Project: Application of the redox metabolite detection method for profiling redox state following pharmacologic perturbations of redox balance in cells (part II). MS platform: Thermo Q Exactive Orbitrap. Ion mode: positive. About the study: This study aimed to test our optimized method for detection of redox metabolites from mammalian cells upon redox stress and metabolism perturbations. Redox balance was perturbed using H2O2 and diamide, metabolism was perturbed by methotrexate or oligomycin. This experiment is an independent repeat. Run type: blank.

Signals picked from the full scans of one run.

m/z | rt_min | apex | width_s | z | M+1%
226.097 | 17.85 | 2.0e4 | 18 | - | -
229.235 | 17.85 | 1.8e4 | 9 | - | -
238.143 | 17.89 | 2.7e4 | 28 | - | -
312.227 | 17.89 | 2.4e4 | 20 | - | -
144.138 | 17.92 | 2.7e4 | 9 | - | -
210.196 | 17.92 | 2.4e4 | 11 | - | -
123.091 | 17.92 | 2.4e4 | 18 | - | -
298.921 | 17.92 | 2.3e4 | 9 | - | -
284.919 | 17.92 | 2.2e4 | 15 | - | -
213.094 | 17.96 | 4.3e4 | 129 | - | -
219.989 | 17.96 | 3.5e4 | 61 | - | -
365.206 | 17.96 | 3.3e4 | 96 | - | -
285.182 | 17.96 | 3.3e4 | 22 | - | -
199.996 | 17.96 | 3.1e4 | 72 | - | -
215.094 | 17.96 | 2.8e4 | 11 | - | -
211.107 | 17.96 | 2.6e4 | 11 | - | -
201.159 | 17.96 | 2.5e4 | 11 | - | -
258.928 | 17.96 | 2.2e4 | 11 | - | -
759.218 | 17.96 | 2.0e4 | 9 | - | -
207.174 | 18.00 | 3.1e4 | 26 | - | -
359.921 | 18.00 | 3.1e4 | 42 | - | -
142.122 | 18.00 | 3.0e4 | 42 | - | -
142.086 | 18.00 | 2.5e4 | 18 | - | -
247.164 | 18.00 | 2.3e4 | 24 | - | -
332.004 | 18.00 | 2.0e4 | 13 | - | -
174.001 | 18.03 | 3.7e4 | 105 | - | -
207.159 | 18.03 | 3.0e4 | 46 | - | -
445.119 | 18.03 | 2.9e4 | 77 | - | -
193.158 | 18.03 | 2.6e4 | 18 | - | -
274.056 | 18.03 | 2.2e4 | 15 | - | -
254.174 | 18.03 | 1.7e4 | 9 | - | -
156.102 | 18.03 | 1.7e4 | 13 | - | -
158.081 | 18.07 | 3.1e4 | 31 | - | -
174.947 | 18.07 | 3.1e4 | 35 | - | -
300.903 | 18.07 | 3.0e4 | 28 | - | -
178.035 | 18.07 | 3.0e4 | 18 | - | -
280.104 | 18.07 | 2.9e4 | 13 | - | -
195.088 | 18.07 | 2.7e4 | 18 | - | -
181.122 | 18.07 | 2.4e4 | 13 | - | -
251.070 | 18.07 | 2.3e4 | 18 | - | -
80.049 | 18.07 | 2.3e4 | 13 | - | -
257.152 | 18.11 | 4.0e4 | 28 | - | -
144.138 | 18.11 | 2.4e4 | 11 | - | -
212.164 | 18.11 | 2.4e4 | 18 | - | -
256.165 | 18.11 | 2.2e4 | 13 | - | -
126.091 | 18.11 | 2.0e4 | 26 | - | -
186.149 | 18.14 | 4.1e4 | 228 | - | -
215.973 | 18.14 | 4.0e4 | 55 | - | -
84.044 | 18.14 | 3.0e4 | 9 | - | -
280.162 | 18.14 | 2.6e4 | 26 | - | -
277.179 | 18.14 | 2.6e4 | 20 | - | -
280.910 | 18.14 | 2.5e4 | 20 | - | -
215.094 | 18.14 | 2.5e4 | 9 | - | -
233.174 | 18.14 | 2.5e4 | 18 | - | -
162.099 | 18.14 | 2.4e4 | 9 | - | -
111.055 | 18.14 | 2.3e4 | 20 | - | -
116.107 | 18.14 | 2.0e4 | 9 | - | -
186.185 | 18.14 | 1.9e4 | 13 | - | -
262.143 | 18.18 | 2.7e4 | 33 | - | -
224.164 | 18.18 | 2.6e4 | 15 | - | -
195.138 | 18.18 | 2.2e4 | 9 | - | -
214.939 | 18.22 | 3.4e4 | 83 | - | -
285.183 | 18.22 | 3.2e4 | 33 | - | -
464.143 | 18.22 | 3.1e4 | 13 | - | -
132.065 | 18.22 | 3.0e4 | 20 | - | -
184.181 | 18.22 | 2.9e4 | 18 | - | -
260.879 | 18.22 | 2.5e4 | 15 | - | -
111.117 | 18.22 | 2.5e4 | 33 | - | -
133.101 | 18.22 | 1.9e4 | 13 | - | -
447.346 | 18.25 | 3.2e4 | 57 | - | -
106.086 | 18.25 | 3.0e4 | 28 | - | -
148.172 | 18.25 | 2.5e4 | 20 | - | -
112.087 | 18.25 | 2.2e4 | 22 | - | -
203.955 | 18.29 | 2.8e4 | 46 | - | -
115.075 | 18.29 | 2.2e4 | 26 | - | -
464.372 | 18.29 | 1.6e4 | 11 | - | -
187.133 | 18.29 | 1.6e4 | 11 | - | -
185.153 | 18.32 | 3.8e4 | 26 | - | -
198.112 | 18.32 | 3.7e4 | 120 | - | -
261.242 | 18.32 | 3.0e4 | 24 | - | -
144.138 | 18.32 | 2.9e4 | 33 | - | -
254.174 | 18.32 | 2.8e4 | 13 | - | -
476.197 | 18.32 | 2.1e4 | 11 | - | -
300.201 | 18.36 | 3.0e4 | 28 | - | -
89.060 | 18.36 | 2.8e4 | 79 | - | -
157.086 | 18.36 | 2.5e4 | 11 | - | -
127.061 | 18.36 | 2.3e4 | 13 | - | -
247.164 | 18.36 | 2.2e4 | 20 | - | -
73.065 | 18.36 | 1.9e4 | 11 | - | -
332.998 | 18.36 | 1.9e4 | 28 | - | -
151.086 | 18.36 | 1.4e4 | 9 | - | -
215.157 | 18.40 | 3.5e4 | 118 | - | -
128.070 | 18.40 | 3.4e4 | 48 | - | -
138.055 | 18.40 | 3.3e4 | 20 | - | -
169.086 | 18.40 | 2.9e4 | 24 | - | -
252.122 | 18.40 | 2.5e4 | 39 | - | -
179.063 | 18.40 | 2.3e4 | 13 | - | -
227.200 | 18.40 | 2.3e4 | 9 | - | -
183.939 | 18.40 | 1.8e4 | 11 | - | -
136.075 | 18.43 | 4.1e4 | 59 | - | -
290.268 | 18.43 | 3.6e4 | 26 | - | -
257.152 | 18.43 | 3.6e4 | 9 | - | -
318.900 | 18.43 | 3.3e4 | 28 | - | -
178.130 | 18.43 | 3.1e4 | 44 | - | -
195.087 | 18.43 | 3.1e4 | 24 | - | -
144.174 | 18.43 | 2.8e4 | 22 | - | -
215.973 | 18.43 | 2.7e4 | 35 | - | -
261.945 | 18.43 | 2.3e4 | 15 | - | -
157.133 | 18.43 | 2.3e4 | 37 | - | -
185.940 | 18.43 | 2.2e4 | 15 | - | -
129.091 | 18.43 | 1.8e4 | 22 | - | -
200.164 | 18.47 | 3.5e4 | 33 | - | -
113.060 | 18.47 | 2.6e4 | 28 | - | -
227.163 | 18.47 | 2.5e4 | 9 | - | -
131.085 | 18.47 | 2.3e4 | 35 | - | -
239.128 | 18.47 | 2.1e4 | 9 | - | -
142.122 | 18.51 | 3.4e4 | 37 | - | -
262.143 | 18.51 | 2.8e4 | 18 | - | -
100.075 | 18.51 | 2.8e4 | 9 | - | -
344.227 | 18.51 | 2.8e4 | 13 | - | -
550.216 | 18.51 | 2.8e4 | 39 | - | -
177.113 | 18.51 | 2.8e4 | 26 | - | -
227.175 | 18.51 | 2.6e4 | 13 | - | -
217.106 | 18.51 | 2.4e4 | 22 | - | -
214.180 | 18.51 | 2.3e4 | 15 | - | -
228.934 | 18.51 | 2.0e4 | 18 | - | -
256.165 | 18.54 | 4.0e4 | 24 | - | -
266.896 | 18.54 | 3.7e4 | 18 | - | -
277.179 | 18.54 | 2.9e4 | 39 | - | -
159.065 | 18.54 | 2.7e4 | 33 | - | -
240.918 | 18.54 | 2.1e4 | 11 | - | -
146.081 | 18.54 | 1.8e4 | 18 | - | -
168.123 | 18.54 | 1.8e4 | 13 | - | -
212.086 | 18.58 | 3.6e4 | 9 | - | -
142.086 | 18.58 | 3.2e4 | 28 | - | -
258.928 | 18.58 | 3.0e4 | 31 | - | -
224.164 | 18.58 | 2.4e4 | 15 | - | -
158.081 | 18.58 | 2.3e4 | 24 | - | -
138.091 | 18.58 | 1.7e4 | 9 | - | -
123.080 | 18.62 | 3.2e4 | 13 | - | -
204.226 | 18.62 | 2.6e4 | 13 | - | -
220.897 | 18.62 | 2.6e4 | 22 | - | -
298.921 | 18.62 | 2.6e4 | 13 | - | -
184.180 | 18.62 | 2.4e4 | 9 | - | -
116.070 | 18.62 | 2.3e4 | 15 | - | -
464.843 | 18.62 | 2.2e4 | 11 | - | -
80.049 | 18.62 | 2.1e4 | 9 | - | -
260.879 | 18.62 | 2.1e4 | 18 | - | -
213.184 | 18.62 | 1.8e4 | 11 | - | -
240.930 | 18.65 | 2.9e4 | 26 | - | -
207.174 | 18.65 | 2.9e4 | 48 | - | -
201.159 | 18.65 | 2.1e4 | 13 | - | -
339.344 | 18.65 | 2.1e4 | 9 | - | -
126.091 | 18.65 | 2.0e4 | 9 | - | -
178.035 | 18.69 | 3.2e4 | 33 | - | -
109.101 | 18.69 | 2.8e4 | 33 | - | -
198.905 | 18.69 | 2.8e4 | 20 | - | -
178.956 | 18.69 | 2.5e4 | 18 | - | -
447.346 | 18.69 | 2.4e4 | 13 | - | -
304.174 | 18.69 | 2.3e4 | 15 | - | -
173.117 | 18.69 | 2.2e4 | 9 | - | -
187.133 | 18.69 | 2.2e4 | 15 | - | -
132.102 | 18.73 | 4.1e4 | 81 | - | -
156.138 | 18.73 | 2.6e4 | 46 | - | -
280.104 | 18.73 | 2.6e4 | 46 | - | -
183.138 | 18.73 | 2.3e4 | 24 | - | -
185.117 | 18.76 | 3.8e4 | 153 | - | -
196.967 | 18.76 | 3.5e4 | 107 | - | -
383.217 | 18.76 | 3.3e4 | 28 | - | -
256.263 | 18.76 | 3.0e4 | 22 | - | -
357.282 | 18.76 | 3.0e4 | 46 | - | -
464.143 | 18.76 | 3.0e4 | 66 | - | -
215.164 | 18.76 | 2.6e4 | 37 | - | -
358.232 | 18.76 | 2.2e4 | 35 | - | -
226.097 | 18.76 | 2.0e4 | 26 | - | -
235.080 | 18.76 | 2.0e4 | 15 | - | -
112.087 | 18.76 | 2.0e4 | 11 | - | -
179.063 | 18.76 | 1.9e4 | 11 | - | -
261.945 | 18.76 | 1.8e4 | 15 | - | -
212.105 | 18.80 | 4.0e4 | 15 | - | -
212.084 | 18.80 | 3.8e4 | 11 | - | -
174.947 | 18.80 | 3.2e4 | 37 | - | -
139.075 | 18.80 | 3.1e4 | 28 | - | -
181.122 | 18.80 | 3.0e4 | 18 | - | -
207.159 | 18.80 | 2.8e4 | 53 | - | -
107.070 | 18.80 | 2.6e4 | 15 | - | -
275.175 | 18.80 | 2.3e4 | 28 | - | -
155.990 | 18.80 | 2.2e4 | 22 | - | -
146.118 | 18.80 | 2.1e4 | 24 | - | -
297.216 | 18.80 | 2.1e4 | 11 | - | -
157.097 | 18.80 | 2.0e4 | 15 | - | -
476.197 | 18.80 | 1.8e4 | 11 | - | -
195.983 | 18.80 | 1.8e4 | 9 | - | -
302.868 | 18.80 | 1.7e4 | 9 | - | -
130.933 | 18.80 | 1.7e4 | 11 | - | -
212.164 | 18.84 | 3.0e4 | 46 | - | -
89.060 | 18.84 | 2.3e4 | 11 | - | -
122.970 | 18.84 | 2.1e4 | 11 | - | -
100.076 | 18.84 | 2.1e4 | 13 | - | -
685.200 | 18.84 | 2.0e4 | 18 | - | -
230.174 | 18.87 | 2.4e4 | 18 | - | -
159.149 | 18.87 | 2.1e4 | 13 | - | -
115.075 | 18.91 | 2.2e4 | 13 | - | -
195.138 | 18.91 | 2.1e4 | 9 | - | -
320.903 | 18.95 | 2.8e4 | 13 | - | -
223.096 | 18.95 | 2.5e4 | 39 | - | -
260.879 | 18.95 | 2.3e4 | 15 | - | -
113.115 | 18.95 | 2.2e4 | 9 | - | -
177.113 | 18.95 | 2.1e4 | 13 | - | -
203.955 | 18.98 | 3.5e4 | 18 | - | -
244.902 | 18.98 | 3.4e4 | 114 | - | -
113.059 | 18.98 | 3.4e4 | 33 | - | -
447.346 | 18.98 | 3.2e4 | 74 | - | -
373.097 | 18.98 | 3.0e4 | 9 | - | -
132.065 | 18.98 | 3.0e4 | 33 | - | -
169.086 | 18.98 | 2.9e4 | 35 | - | -
238.954 | 18.98 | 2.4e4 | 9 | - | -
362.022 | 18.98 | 2.3e4 | 11 | - | -
181.122 | 18.98 | 2.1e4 | 11 | - | -
191.128 | 18.98 | 1.9e4 | 13 | - | -
178.956 | 18.98 | 1.8e4 | 9 | - | -
166.046 | 18.98 | 1.8e4 | 13 | - | -
290.268 | 19.02 | 3.4e4 | 39 | - | -
159.065 | 19.02 | 3.1e4 | 39 | - | -
98.984 | 19.02 | 3.0e4 | 55 | - | -
350.898 | 19.02 | 2.7e4 | 15 | - | -
316.904 | 19.02 | 2.6e4 | 15 | - | -
123.091 | 19.02 | 2.4e4 | 24 | - | -
332.998 | 19.02 | 2.4e4 | 9 | - | -
239.128 | 19.02 | 2.4e4 | 33 | - | -
120.044 | 19.02 | 2.3e4 | 9 | - | -
285.182 | 19.02 | 2.3e4 | 22 | - | -
211.107 | 19.02 | 2.2e4 | 13 | - | -
213.184 | 19.02 | 2.2e4 | 13 | - | -
356.855 | 19.02 | 2.0e4 | 9 | - | -
227.175 | 19.02 | 2.0e4 | 15 | - | -
176.091 | 19.02 | 1.9e4 | 11 | - | -
177.148 | 19.05 | 3.7e4 | 149 | - | -
360.876 | 19.05 | 2.5e4 | 15 | - | -
332.004 | 19.05 | 1.7e4 | 9 | - | -
290.883 | 19.09 | 4.2e4 | 35 | - | -
204.226 | 19.09 | 3.7e4 | 37 | - | -
358.891 | 19.09 | 3.6e4 | 15 | - | -
178.035 | 19.09 | 3.3e4 | 20 | - | -
142.086 | 19.09 | 3.0e4 | 18 | - | -
195.088 | 19.09 | 2.6e4 | 15 | - | -
128.958 | 19.09 | 2.2e4 | 11 | - | -
123.080 | 19.09 | 2.1e4 | 15 | - | -
508.845 | 19.13 | 4.3e4 | 18 | - | -
144.065 | 19.13 | 4.0e4 | 145 | - | -
444.850 | 19.13 | 4.0e4 | 24 | - | -
676.770 | 19.13 | 4.0e4 | 20 | - | -
418.871 | 19.13 | 3.9e4 | 24 | - | -
600.282 | 19.13 | 3.7e4 | 22 | - | -
228.934 | 19.13 | 3.6e4 | 55 | - | -
592.827 | 19.13 | 3.4e4 | 18 | - | -
550.811 | 19.13 | 3.3e4 | 22 | - | -
193.158 | 19.13 | 3.3e4 | 37 | - | -
570.845 | 19.13 | 3.2e4 | 13 | - | -
183.101 | 19.13 | 2.8e4 | 44 | - | -
478.837 | 19.13 | 2.7e4 | 22 | - | -
466.841 | 19.13 | 2.2e4 | 11 | - | -
710.746 | 19.13 | 1.9e4 | 9 | - | -
742.742 | 19.16 | 4.0e4 | 11 | - | -
314.902 | 19.16 | 3.9e4 | 18 | - | -
658.773 | 19.16 | 3.7e4 | 18 | - | -
280.162 | 19.16 | 3.5e4 | 74 | - | -
592.801 | 19.16 | 3.3e4 | 13 | - | -
175.119 | 19.16 | 3.2e4 | 33 | - | -
296.051 | 19.16 | 3.1e4 | 50 | - | -
138.055 | 19.16 | 2.7e4 | 66 | - | -
130.958 | 19.16 | 2.6e4 | 11 | - | -
180.102 | 19.16 | 2.0e4 | 13 | - | -
412.866 | 19.20 | 2.7e4 | 11 | - | -
170.117 | 19.20 | 2.7e4 | 22 | - | -
144.138 | 19.20 | 2.7e4 | 15 | - | -
132.102 | 19.20 | 2.4e4 | 20 | - | -
357.282 | 19.20 | 2.3e4 | 11 | - | -
157.133 | 19.20 | 2.2e4 | 20 | - | -
612.180 | 19.20 | 2.2e4 | 9 | - | -
84.044 | 19.20 | 2.1e4 | 15 | - | -
186.185 | 19.20 | 2.0e4 | 9 | - | -
676.807 | 19.20 | 2.0e4 | 18 | - | -
227.937 | 19.24 | 3.9e4 | 31 | - | -
352.899 | 19.24 | 3.6e4 | 22 | - | -
294.905 | 19.24 | 3.5e4 | 35 | - | -
464.881 | 19.24 | 3.3e4 | 22 | - | -
304.174 | 19.24 | 2.7e4 | 13 | - | -
193.133 | 19.24 | 2.7e4 | 15 | - | -
73.065 | 19.24 | 2.3e4 | 9 | - | -
436.868 | 19.24 | 2.1e4 | 18 | - | -
454.841 | 19.27 | 4.3e4 | 20 | - | -
240.930 | 19.27 | 3.7e4 | 59 | - | -
253.179 | 19.27 | 3.5e4 | 182 | - | -
222.920 | 19.27 | 3.2e4 | 42 | - | -
272.914 | 19.27 | 2.9e4 | 26 | - | -
350.898 | 19.27 | 2.8e4 | 37 | - | -
183.138 | 19.27 | 2.7e4 | 26 | - | -
230.174 | 19.27 | 2.6e4 | 15 | - | -
346.894 | 19.27 | 2.5e4 | 22 | - | -
107.070 | 19.27 | 2.4e4 | 20 | - | -
178.130 | 19.27 | 2.1e4 | 20 | - | -
346.882 | 19.27 | 2.0e4 | 28 | - | -
684.200 | 19.31 | 4.2e4 | 120 | 1 | 64
86.060 | 19.31 | 3.4e4 | 37 | - | -
207.174 | 19.31 | 3.4e4 | 66 | - | -
233.174 | 19.31 | 3.1e4 | 15 | - | -
191.127 | 19.31 | 2.0e4 | 11 | - | -
195.138 | 19.31 | 1.8e4 | 11 | - | -
304.925 | 19.35 | 4.3e4 | 74 | - | -
181.122 | 19.35 | 3.5e4 | 31 | - | -
79.021 | 19.35 | 2.5e4 | 18 | - | -
123.080 | 19.35 | 2.3e4 | 20 | - | -
107.085 | 19.35 | 2.3e4 | 9 | - | -
226.097 | 19.35 | 2.1e4 | 9 | - | -
445.119 | 19.38 | 3.4e4 | 46 | - | -
131.162 | 19.38 | 3.1e4 | 37 | - | -
260.879 | 19.38 | 2.5e4 | 31 | - | -
102.091 | 19.38 | 2.3e4 | 11 | - | -
201.159 | 19.38 | 2.1e4 | 11 | - | -
212.032 | 19.42 | 3.3e4 | 55 | - | -
280.104 | 19.42 | 3.0e4 | 31 | - | -
142.086 | 19.42 | 2.8e4 | 15 | - | -
262.143 | 19.42 | 2.7e4 | 53 | - | -
123.091 | 19.42 | 2.6e4 | 11 | - | -
202.068 | 19.42 | 2.3e4 | 13 | - | -
213.184 | 19.42 | 2.2e4 | 13 | - | -
238.897 | 19.42 | 2.0e4 | 9 | - | -
132.065 | 19.46 | 3.0e4 | 13 | - | -
236.896 | 19.46 | 2.9e4 | 13 | - | -
758.218 | 19.46 | 2.9e4 | 18 | - | -
238.954 | 19.46 | 2.8e4 | 9 | - | -
298.921 | 19.46 | 2.7e4 | 28 | - | -
200.938 | 19.46 | 2.4e4 | 15 | - | -
302.868 | 19.46 | 2.4e4 | 9 | - | -
89.060 | 19.46 | 2.4e4 | 33 | - | -
137.059 | 19.46 | 2.3e4 | 9 | - | -
370.896 | 19.46 | 2.2e4 | 11 | - | -
144.138 | 19.46 | 2.1e4 | 11 | - | -
215.094 | 19.46 | 2.0e4 | 13 | - | -
184.180 | 19.46 | 2.0e4 | 11 | - | -
284.919 | 19.49 | 4.4e4 | 155 | - | -
168.147 | 19.49 | 3.3e4 | 42 | - | -
129.091 | 19.49 | 2.6e4 | 20 | - | -
293.908 | 19.49 | 2.5e4 | 9 | - | -
277.179 | 19.49 | 2.3e4 | 9 | - | -
180.102 | 19.49 | 2.2e4 | 11 | - | -
193.158 | 19.49 | 2.2e4 | 22 | - | -
300.644 | 19.53 | 4.1e4 | 26 | - | -
284.926 | 19.53 | 3.8e4 | 151 | - | -
365.206 | 19.53 | 3.1e4 | 28 | - | -
212.164 | 19.53 | 2.9e4 | 9 | - | -
223.096 | 19.53 | 2.7e4 | 13 | - | -
157.086 | 19.53 | 2.5e4 | 13 | - | -
187.133 | 19.53 | 2.2e4 | 20 | - | -
162.099 | 19.53 | 1.8e4 | 24 | - | -
133.101 | 19.53 | 1.8e4 | 9 | - | -
155.990 | 19.53 | 1.7e4 | 11 | - | -
300.903 | 19.57 | 4.0e4 | 83 | - | -
215.973 | 19.57 | 3.1e4 | 15 | - | -
207.159 | 19.57 | 3.1e4 | 55 | - | -
233.174 | 19.57 | 2.6e4 | 9 | - | -
203.955 | 19.57 | 2.5e4 | 37 | - | -
107.085 | 19.57 | 2.5e4 | 9 | - | -
122.970 | 19.57 | 2.1e4 | 18 | - | -
256.263 | 19.60 | 3.0e4 | 39 | - | -
199.996 | 19.60 | 2.8e4 | 18 | - | -
332.899 | 19.60 | 2.7e4 | 11 | - | -
223.954 | 19.60 | 2.6e4 | 20 | - | -
127.112 | 19.60 | 2.6e4 | 31 | - | -
181.939 | 19.60 | 2.4e4 | 11 | - | -
372.065 | 19.60 | 2.3e4 | 11 | - | -
183.138 | 19.60 | 2.1e4 | 9 | - | -
197.153 | 19.64 | 3.4e4 | 18 | - | -
264.933 | 19.64 | 3.0e4 | 83 | - | -
357.282 | 19.64 | 2.7e4 | 18 | - | -
227.937 | 19.64 | 2.6e4 | 15 | - | -
148.172 | 19.64 | 1.9e4 | 11 | - | -
332.998 | 19.64 | 1.9e4 | 11 | - | -
155.982 | 19.64 | 1.8e4 | 9 | - | -
179.063 | 19.64 | 1.7e4 | 11 | - | -
142.122 | 19.68 | 3.8e4 | 59 | - | -
212.084 | 19.68 | 3.6e4 | 9 | - | -
106.086 | 19.68 | 3.1e4 | 15 | - | -
157.133 | 19.68 | 2.9e4 | 13 | - | -
206.066 | 19.68 | 2.9e4 | 39 | - | -
421.321 | 19.68 | 2.2e4 | 9 | - | -
186.185 | 19.68 | 1.9e4 | 9 | - | -
129.066 | 19.68 | 1.8e4 | 9 | - | -
344.227 | 19.68 | 1.6e4 | 11 | - | -
244.934 | 19.71 | 3.8e4 | 85 | - | -
177.113 | 19.71 | 2.1e4 | 13 | - | -
367.294 | 19.71 | 2.1e4 | 20 | - | -
174.992 | 19.75 | 4.0e4 | 63 | - | -
238.954 | 19.75 | 2.8e4 | 13 | - | -
156.138 | 19.75 | 2.5e4 | 22 | - | -
261.945 | 19.75 | 2.3e4 | 11 | - | -
160.181 | 19.75 | 2.3e4 | 13 | - | -
256.165 | 19.78 | 2.5e4 | 9 | - | -
89.060 | 19.78 | 2.4e4 | 18 | - | -
